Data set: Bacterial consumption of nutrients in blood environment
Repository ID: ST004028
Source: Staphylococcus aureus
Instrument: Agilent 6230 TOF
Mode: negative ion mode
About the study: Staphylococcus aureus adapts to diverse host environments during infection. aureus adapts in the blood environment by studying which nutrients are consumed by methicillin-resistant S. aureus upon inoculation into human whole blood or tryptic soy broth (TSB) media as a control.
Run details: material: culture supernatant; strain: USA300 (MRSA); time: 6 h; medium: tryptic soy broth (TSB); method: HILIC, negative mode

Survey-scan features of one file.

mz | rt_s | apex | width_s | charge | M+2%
314.904 | 99 | 2.2e4 | 6 | - | -
195.992 | 99 | 2.1e4 | 9 | - | -
212.910 | 99 | 2.1e4 | 5 | - | -
414.092 | 99 | 2.0e4 | 7 | - | -
413.083 | 99 | 1.9e4 | 5 | - | -
180.838 | 99 | 1.8e4 | 7 | - | -
304.967 | 99 | 1.5e4 | 5 | - | -
435.046 | 99 | 1.5e4 | 4 | - | -
510.858 | 99 | 1.5e4 | 4 | - | -
630.817 | 99 | 1.4e4 | 4 | - | -
203.065 | 99 | 1.4e4 | 11 | - | -
532.840 | 99 | 1.3e4 | 4 | - | -
335.962 | 99 | 1.1e4 | 4 | - | -
443.018 | 99 | 1.1e4 | 4 | - | -
1158.996 | 99 | 8.8e3 | 6 | - | -
415.088 | 99 | 8.2e3 | 4 | - | -
126.004 | 99 | 7.8e3 | 6 | - | -
670.201 | 99 | 7.1e3 | 6 | - | -
555.177 | 100 | 3.7e4 | 9 | - | -
323.061 | 100 | 3.4e4 | 4 | - | -
360.034 | 100 | 2.7e4 | 6 | - | -
225.085 | 100 | 2.5e4 | 8 | - | -
159.964 | 100 | 2.0e4 | 7 | - | -
707.264 | 100 | 1.9e4 | 5 | - | -
540.202 | 100 | 1.8e4 | 5 | - | -
176.934 | 100 | 1.7e4 | 5 | - | -
543.151 | 100 | 1.6e4 | 4 | - | -
383.066 | 100 | 1.5e4 | 5 | - | -
656.951 | 100 | 1.3e4 | 5 | - | -
670.970 | 100 | 1.2e4 | 4 | - | -
294.927 | 100 | 1.1e4 | 4 | - | -
490.122 | 100 | 1.1e4 | 4 | - | -
790.927 | 100 | 1.0e4 | 4 | - | -
640.217 | 100 | 9.5e3 | 5 | - | -
843.249 | 100 | 9.1e3 | 4 | - | -
154.962 | 100 | 8.8e3 | 5 | - | -
221.032 | 100 | 8.6e3 | 4 | - | -
252.905 | 100 | 7.3e3 | 5 | - | -
578.202 | 100 | 6.5e3 | 6 | - | -
572.990 | 101 | 4.4e4 | 7 | - | -
